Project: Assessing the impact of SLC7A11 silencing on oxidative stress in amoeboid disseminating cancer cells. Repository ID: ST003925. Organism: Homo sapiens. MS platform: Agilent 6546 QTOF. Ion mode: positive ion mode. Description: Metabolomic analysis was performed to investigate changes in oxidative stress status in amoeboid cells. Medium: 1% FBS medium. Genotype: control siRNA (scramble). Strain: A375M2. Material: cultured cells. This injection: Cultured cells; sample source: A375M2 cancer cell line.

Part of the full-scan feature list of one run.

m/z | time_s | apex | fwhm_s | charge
726.996 | 528 | 8.6e3 | 9 | -
375.983 | 528 | 8.4e3 | 11 | -
771.099 | 528 | 7.9e3 | 7 | 1
276.522 | 528 | 7.9e3 | 9 | -
200.020 | 528 | 6.0e3 | 6 | -
169.566 | 528 | 5.9e3 | 7 | -
116.061 | 528 | 5.7e3 | 8 | -
249.060 | 529 | 2.8e4 | 8 | 1
576.078 | 529 | 1.4e4 | 7 | 1
189.082 | 529 | 1.1e4 | 8 | -
124.060 | 529 | 9.9e3 | 11 | -
374.913 | 529 | 8.7e3 | 10 | -
598.056 | 529 | 8.4e3 | 9 | 1
571.913 | 529 | 8.4e3 | 11 | -
755.121 | 529 | 7.6e3 | 5 | 1
557.188 | 529 | 6.9e3 | 6 | 1
456.952 | 529 | 6.7e3 | 7 | -
1013.320 | 529 | 5.6e3 | 11 | -
1013.114 | 529 | 5.5e3 | 7 | -
379.991 | 529 | 5.3e3 | 10 | -
160.075 | 530 | 1.3e4 | 6 | -
141.056 | 530 | 9.2e3 | 7 | -
116.049 | 530 | 8.8e3 | 8 | -
103.053 | 530 | 8.5e3 | 7 | -
227.078 | 530 | 7.3e3 | 8 | -
385.316 | 530 | 7.1e3 | 4 | -
131.072 | 530 | 6.9e3 | 6 | -
462.969 | 530 | 5.7e3 | 9 | -
440.987 | 530 | 5.5e3 | 8 | -
390.965 | 530 | 5.3e3 | 7 | -
117.069 | 531 | 2.0e4 | 8 | -
419.006 | 531 | 7.4e3 | 7 | -
844.599 | 531 | 6.1e3 | 11 | -
205.472 | 531 | 5.5e3 | 14 | -
1013.125 | 531 | 5.4e3 | 7 | -
406.171 | 532 | 1.2e4 | 7 | 1
174.877 | 533 | 5.6e3 | 44 | -
304.886 | 534 | 7.2e3 | 20 | -
198.940 | 535 | 2.3e4 | 21 | -
357.071 | 535 | 1.7e4 | 7 | 1
216.122 | 535 | 9.9e3 | 5 | -
319.134 | 535 | 8.1e3 | 7 | -
230.889 | 535 | 7.2e3 | 20 | -
302.891 | 536 | 9.3e3 | 22 | -
213.123 | 536 | 8.4e3 | 5 | -
414.839 | 536 | 7.1e3 | 21 | -
410.817 | 536 | 6.9e3 | 21 | -
236.909 | 536 | 5.9e3 | 68 | -
109.943 | 537 | 9.8e3 | 20 | -
428.827 | 538 | 2.5e4 | 22 | -
265.115 | 538 | 1.6e4 | 5 | 1
287.097 | 538 | 1.4e4 | 6 | -
457.043 | 538 | 1.3e4 | 5 | -
215.138 | 538 | 1.1e4 | 6 | -
143.081 | 538 | 9.4e3 | 7 | -
169.133 | 538 | 9.3e3 | 6 | -
155.117 | 538 | 8.8e3 | 6 | -
479.024 | 538 | 6.6e3 | 6 | -
281.080 | 538 | 5.8e3 | 6 | -
246.933 | 539 | 1.7e4 | 22 | -
374.903 | 539 | 1.4e4 | 21 | -
218.910 | 539 | 6.5e3 | 20 | -
231.119 | 540 | 1.3e4 | 7 | -
126.936 | 540 | 1.2e4 | 19 | -
100.075 | 540 | 7.9e3 | 7 | -
158.096 | 540 | 7.9e3 | 6 | -
128.070 | 541 | 1.6e4 | 7 | -
566.843 | 541 | 1.1e4 | 22 | -
100.039 | 541 | 6.1e3 | 7 | -
376.892 | 542 | 1.2e4 | 22 | -
882.564 | 542 | 6.7e3 | 8 | 1
441.787 | 543 | 1.0e4 | 6 | 2
200.928 | 543 | 9.2e3 | 21 | -
158.968 | 543 | 8.3e3 | 18 | -
117.931 | 544 | 1.1e4 | 19 | -
327.199 | 544 | 8.1e3 | 7 | -
278.905 | 544 | 6.8e3 | 20 | -
127.072 | 544 | 5.5e3 | 13 | -
218.939 | 545 | 1.8e4 | 21 | -
136.931 | 545 | 7.7e3 | 19 | -
530.340 | 545 | 5.5e3 | 8 | 1
212.088 | 546 | 2.4e4 | 6 | 1
180.929 | 546 | 2.3e4 | 21 | -
298.869 | 546 | 2.0e4 | 20 | -
214.927 | 546 | 1.9e4 | 24 | -
227.175 | 546 | 1.1e4 | 8 | 1
258.881 | 546 | 1.0e4 | 20 | -
450.809 | 546 | 1.0e4 | 19 | -
223.141 | 546 | 9.5e3 | 9 | -
282.892 | 546 | 8.4e3 | 20 | -
176.980 | 546 | 5.8e3 | 21 | -
140.950 | 547 | 1.2e4 | 22 | -
588.824 | 547 | 1.1e4 | 56 | -
118.927 | 547 | 8.2e3 | 20 | -
604.790 | 547 | 8.0e3 | 21 | -
118.946 | 547 | 7.3e3 | 17 | -
100.111 | 547 | 6.6e3 | 8 | -
648.753 | 547 | 5.9e3 | 19 | -
110.008 | 547 | 5.8e3 | 19 | -
599.388 | 548 | 1.4e4 | 7 | 1
